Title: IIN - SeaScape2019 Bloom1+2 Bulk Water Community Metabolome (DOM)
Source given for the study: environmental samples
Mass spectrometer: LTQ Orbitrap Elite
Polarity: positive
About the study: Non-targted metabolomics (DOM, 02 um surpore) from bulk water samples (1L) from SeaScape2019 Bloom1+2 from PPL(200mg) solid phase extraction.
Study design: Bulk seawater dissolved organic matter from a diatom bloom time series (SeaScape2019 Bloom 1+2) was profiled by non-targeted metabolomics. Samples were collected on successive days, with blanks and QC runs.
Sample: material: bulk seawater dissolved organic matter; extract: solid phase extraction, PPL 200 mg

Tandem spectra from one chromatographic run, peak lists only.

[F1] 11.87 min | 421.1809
139.072 <1%>
149.023 <3%>
189.054 <1%>
207.065 <2%>
255.156 <1%>
305.064 <7%>
305.100 <21%>
421.185 <100%>

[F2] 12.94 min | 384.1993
85.970 <34%>
140.107 <100%>
149.022 <28%>
237.075 <37%>
293.138 <45%>
335.352 <32%>
354.279 <66%>
366.210 <56%>
366.279 <37%>

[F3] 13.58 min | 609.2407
149.023 <61%>
193.049 <62%>
194.052 <28%>
227.052 <34%>
295.117 <95%>
296.120 <90%>
297.122 <85%>
431.123 <29%>
475.148 <38%>
609.246 <100%>

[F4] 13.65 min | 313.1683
189.078 <1%>
313.169 <100%>

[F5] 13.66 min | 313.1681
189.078 <1%>
313.169 <100%>

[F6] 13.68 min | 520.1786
149.023 <22%>
193.049 <27%>
293.101 <28%>
305.098 <9%>
306.102 <12%>
341.064 <12%>
385.090 <31%>
403.101 <10%>
404.174 <30%>
520.185 <100%>

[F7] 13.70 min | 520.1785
149.023 <42%>
193.049 <49%>
207.065 <12%>
293.101 <42%>
296.121 <11%>
341.064 <18%>
385.090 <59%>
403.101 <19%>
404.175 <32%>
520.186 <100%>

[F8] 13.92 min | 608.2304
149.023 <29%>
193.048 <38%>
281.101 <77%>
293.101 <79%>
295.117 <57%>
296.121 <59%>
385.092 <66%>
429.117 <52%>
473.144 <74%>
608.236 <100%>

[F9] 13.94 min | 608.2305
149.022 <23%>
193.049 <21%>
255.084 <19%>
281.102 <16%>
295.117 <60%>
296.120 <64%>
376.143 <19%>
385.091 <14%>
492.155 <37%>
608.238 <100%>

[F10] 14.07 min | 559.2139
149.023 <92%>
193.049 <71%>
194.052 <35%>
199.075 <34%>
255.085 <35%>
385.090 <44%>
386.094 <74%>
429.116 <39%>
430.120 <100%>
474.146 <61%>

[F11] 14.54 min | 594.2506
149.023 <48%>
193.049 <98%>
232.857 <19%>
279.122 <25%>
293.103 <31%>
322.173 <19%>
405.178 <18%>
427.138 <100%>
432.171 <27%>
558.411 <19%>

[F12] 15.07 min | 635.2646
149.023 <60%>
189.054 <27%>
193.049 <38%>
207.065 <27%>
255.083 <50%>
295.116 <33%>
385.091 <30%>
443.132 <42%>
519.182 <69%>
635.265 <100%>

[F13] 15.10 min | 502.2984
133.086 <14%>
149.023 <29%>
150.027 <17%>
159.117 <17%>
189.055 <13%>
190.059 <9%>
342.070 <13%>
377.121 <21%>
378.125 <33%>
379.127 <100%>

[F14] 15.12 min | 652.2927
220.252 <6%>
221.095 <43%>
247.739 <9%>
454.175 <7%>
525.028 <7%>
557.853 <7%>
566.229 <11%>
581.168 <9%>
635.296 <7%>
652.300 <100%>

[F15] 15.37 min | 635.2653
149.023 <90%>
189.054 <43%>
193.049 <48%>
207.064 <59%>
255.084 <52%>
295.116 <100%>
323.148 <85%>
385.090 <36%>
443.132 <44%>
635.265 <48%>

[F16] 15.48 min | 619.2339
149.022 <10%>
207.065 <7%>
255.083 <41%>
293.137 <14%>
309.097 <11%>
351.179 <6%>
431.130 <9%>
503.150 <16%>
547.213 <100%>
619.231 <99%>

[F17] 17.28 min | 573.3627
161.096 <5%>
178.122 <8%>
206.117 <5%>
278.247 <11%>
295.168 <7%>
328.262 <4%>
400.319 <5%>
412.319 <65%>
430.330 <100%>
448.340 <68%>

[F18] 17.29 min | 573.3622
126.031 <5%>
149.096 <5%>
178.122 <10%>
206.117 <5%>
278.247 <9%>
295.168 <13%>
400.318 <4%>
412.320 <65%>
430.330 <100%>
448.341 <67%>

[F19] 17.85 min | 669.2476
149.022 <6%>
193.048 <5%>
203.142 <5%>
423.102 <5%>
481.143 <12%>
513.813 <4%>
539.185 <21%>
553.166 <12%>
597.231 <100%>
669.240 <70%>

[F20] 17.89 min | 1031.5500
100.029 <3%>
634.541 <5%>
789.437 <11%>
796.320 <4%>
943.518 <5%>
969.553 <5%>
995.521 <7%>
1013.542 <48%>
1014.532 <7%>
1031.554 <100%>

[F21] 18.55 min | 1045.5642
158.120 <3%>
214.928 <3%>
426.759 <3%>
771.429 <10%>
826.518 <3%>
895.946 <3%>
909.540 <3%>
995.527 <17%>
1013.540 <100%>
1045.559 <13%>

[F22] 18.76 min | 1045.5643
449.116 <5%>
555.283 <6%>
627.963 <5%>
659.063 <5%>
862.301 <5%>
995.519 <12%>
1013.539 <100%>
1045.569 <15%>

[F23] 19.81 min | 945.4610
327.140 <25%>
409.146 <72%>
425.214 <44%>
427.155 <59%>
443.223 <86%>
525.228 <100%>
543.237 <86%>
713.295 <53%>
829.379 <97%>
945.461 <59%>

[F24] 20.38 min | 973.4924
355.171 <21%>
409.145 <86%>
427.156 <66%>
453.246 <36%>
471.254 <82%>
525.228 <100%>
543.239 <95%>
741.328 <57%>
857.411 <91%>
973.491 <57%>

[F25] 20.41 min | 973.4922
337.160 <25%>
409.145 <80%>
427.157 <59%>
453.246 <36%>
471.254 <84%>
525.228 <91%>
543.239 <100%>
741.326 <45%>
857.412 <90%>
973.491 <62%>

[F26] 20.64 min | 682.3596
115.086 <6%>
311.295 <3%>
337.024 <6%>
365.414 <3%>
393.085 <17%>
411.318 <3%>
525.178 <36%>
581.240 <100%>
616.999 <3%>
637.301 <22%>

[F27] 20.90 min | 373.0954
91.057 <100%>
93.054 <28%>
270.974 <33%>
285.010 <20%>
287.007 <54%>
288.986 <24%>
301.058 <20%>
305.016 <50%>
357.067 <56%>
373.091 <45%>

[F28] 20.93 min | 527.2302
176.974 <2%>
200.932 <100%>
219.174 <3%>
274.951 <25%>
279.079 <3%>
285.026 <10%>
359.045 <9%>

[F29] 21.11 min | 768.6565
97.100 <3%>
126.055 <15%>
184.072 <3%>
348.324 <2%>
376.320 <100%>
377.324 <7%>
768.659 <67%>

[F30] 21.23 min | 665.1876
489.189 <14%>
504.214 <47%>
505.221 <100%>
506.193 <14%>
507.201 <26%>
523.232 <27%>
541.238 <8%>
567.220 <13%>
584.224 <8%>
585.234 <30%>

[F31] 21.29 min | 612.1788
91.057 <46%>
167.055 <35%>
239.094 <55%>
241.091 <27%>
285.008 <26%>
299.061 <37%>
301.059 <32%>
355.069 <63%>
356.069 <37%>
357.066 <100%>

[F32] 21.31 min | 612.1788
91.057 <46%>
167.055 <39%>
239.094 <59%>
241.091 <30%>
299.060 <46%>
301.058 <35%>
355.069 <65%>
356.069 <42%>
357.067 <100%>
375.077 <25%>

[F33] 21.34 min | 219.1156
149.131 <1%>
159.116 <1%>
177.126 <1%>
200.948 <1%>
201.126 <1%>
204.091 <1%>
219.116 <100%>

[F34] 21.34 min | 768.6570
69.069 <2%>
83.085 <2%>
97.100 <3%>
111.116 <2%>
126.055 <18%>
184.072 <4%>
376.320 <100%>
377.322 <4%>
768.658 <73%>

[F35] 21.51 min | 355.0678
73.046 <7%>
91.057 <100%>
109.068 <4%>
114.073 <15%>
268.977 <33%>
285.008 <62%>
286.988 <27%>
303.019 <47%>
304.997 <7%>
355.069 <72%>

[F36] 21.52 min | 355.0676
73.046 <6%>
91.057 <100%>
109.067 <5%>
114.073 <13%>
268.977 <34%>
285.009 <63%>
286.988 <25%>
303.019 <47%>
304.998 <6%>
355.069 <72%>

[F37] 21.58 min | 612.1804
91.057 <44%>
167.055 <36%>
239.094 <63%>
241.091 <30%>
299.061 <37%>
300.060 <25%>
301.059 <42%>
355.069 <50%>
356.069 <37%>
357.067 <100%>

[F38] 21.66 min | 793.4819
135.117 <5%>
149.133 <4%>
151.110 <4%>
184.072 <12%>
307.229 <7%>
402.170 <4%>
489.249 <6%>
491.259 <100%>
543.290 <36%>
793.480 <35%>

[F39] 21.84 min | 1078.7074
367.874 <5%>
395.205 <4%>
501.261 <8%>
614.345 <11%>
683.369 <4%>
838.462 <5%>
885.629 <7%>
931.643 <16%>
1034.668 <7%>
1078.710 <100%>

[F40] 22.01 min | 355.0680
73.046 <5%>
91.057 <100%>
109.067 <5%>
114.073 <16%>
268.977 <33%>
285.009 <66%>
286.988 <26%>
303.019 <46%>
304.998 <5%>
355.069 <68%>

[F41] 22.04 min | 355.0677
73.045 <5%>
91.056 <100%>
109.067 <5%>
114.073 <18%>
268.977 <36%>
285.009 <73%>
286.988 <31%>
303.019 <60%>
304.998 <8%>
355.069 <80%>

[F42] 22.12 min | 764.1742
236.148 <14%>
299.061 <11%>
355.064 <7%>
393.655 <6%>
452.166 <7%>
453.389 <7%>
482.381 <19%>
500.392 <100%>
565.161 <6%>
736.667 <7%>

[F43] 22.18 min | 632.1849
91.057 <37%>
223.063 <61%>
225.041 <22%>
225.061 <29%>
299.060 <57%>
300.060 <27%>
301.058 <49%>
355.068 <68%>
356.070 <29%>
357.066 <100%>

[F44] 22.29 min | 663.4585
383.139 <3%>
439.202 <20%>
495.264 <100%>
551.326 <38%>
607.388 <5%>

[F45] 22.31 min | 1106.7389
455.360 <7%>
501.266 <17%>
614.345 <13%>
615.347 <7%>
683.371 <21%>
684.369 <8%>
942.667 <7%>
959.673 <21%>
960.677 <17%>
1106.739 <100%>

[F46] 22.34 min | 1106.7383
469.239 <5%>
501.268 <5%>
519.811 <5%>
614.355 <6%>
683.371 <7%>
838.470 <7%>
913.682 <6%>
959.675 <12%>
1035.757 <5%>
1106.742 <100%>

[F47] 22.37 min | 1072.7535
467.281 <18%>
580.370 <15%>
581.370 <12%>
649.388 <18%>
650.383 <14%>
914.668 <8%>
959.668 <18%>
960.677 <27%>
1029.717 <9%>
1072.755 <100%>

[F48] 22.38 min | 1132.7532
423.099 <4%>
614.349 <8%>
683.371 <9%>
705.922 <4%>
838.458 <7%>
939.663 <7%>
985.703 <15%>
1047.719 <4%>
1076.123 <4%>
1132.756 <100%>

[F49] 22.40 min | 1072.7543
467.283 <9%>
536.300 <4%>
580.361 <6%>
581.370 <3%>
649.386 <10%>
804.479 <5%>
881.669 <3%>
959.671 <16%>
960.679 <7%>
1072.757 <100%>

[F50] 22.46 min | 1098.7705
467.281 <13%>
580.368 <8%>
649.389 <15%>
804.483 <5%>
939.683 <5%>
985.689 <15%>
986.690 <12%>
1055.738 <5%>
1090.901 <4%>
1098.771 <100%>

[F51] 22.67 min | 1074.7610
137.995 <2%>
403.224 <2%>
468.290 <3%>
581.361 <3%>
651.387 <3%>
960.677 <4%>
961.678 <10%>
981.238 <3%>
1030.733 <2%>
1074.763 <100%>

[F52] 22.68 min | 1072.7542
372.023 <3%>
467.280 <5%>
580.366 <8%>
649.388 <3%>
804.473 <4%>
959.669 <11%>
960.672 <5%>
1028.744 <4%>
1043.935 <3%>
1072.757 <100%>

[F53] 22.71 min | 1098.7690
467.284 <11%>
477.268 <5%>
580.365 <10%>
649.389 <5%>
804.475 <5%>
805.484 <5%>
985.692 <17%>
986.687 <15%>
1055.746 <8%>
1098.771 <100%>

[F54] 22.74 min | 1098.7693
467.281 <9%>
580.366 <13%>
581.374 <3%>
649.383 <7%>
886.607 <5%>
985.690 <12%>
986.686 <5%>
1055.735 <4%>
1081.749 <4%>
1098.772 <100%>

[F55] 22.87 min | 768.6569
83.085 <3%>
97.101 <4%>
111.116 <5%>
126.055 <19%>
358.310 <4%>
376.319 <100%>
584.057 <2%>
716.901 <2%>
750.642 <4%>
768.658 <74%>

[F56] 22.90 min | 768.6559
97.101 <4%>
111.116 <4%>
126.054 <16%>
248.734 <2%>
358.308 <3%>
376.319 <100%>
377.324 <2%>
392.007 <3%>
768.658 <67%>

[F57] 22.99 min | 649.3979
175.111 <8%>
307.109 <13%>
331.108 <17%>
363.171 <42%>
387.170 <74%>
425.148 <14%>
481.212 <47%>
495.268 <19%>
537.274 <100%>
593.341 <18%>

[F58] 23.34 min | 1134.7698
56.910 <7%>
406.480 <7%>
544.869 <8%>
640.296 <7%>
838.460 <7%>
922.852 <7%>
987.699 <15%>
1020.159 <9%>
1090.747 <10%>
1134.767 <100%>

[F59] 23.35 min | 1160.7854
530.789 <8%>
614.347 <6%>
678.950 <10%>
746.164 <7%>
808.807 <6%>
1002.657 <6%>
1013.705 <16%>
1123.963 <6%>
1144.311 <8%>
1160.784 <100%>

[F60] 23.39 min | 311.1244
142.938 <100%>
160.949 <11%>
183.965 <4%>
311.125 <92%>
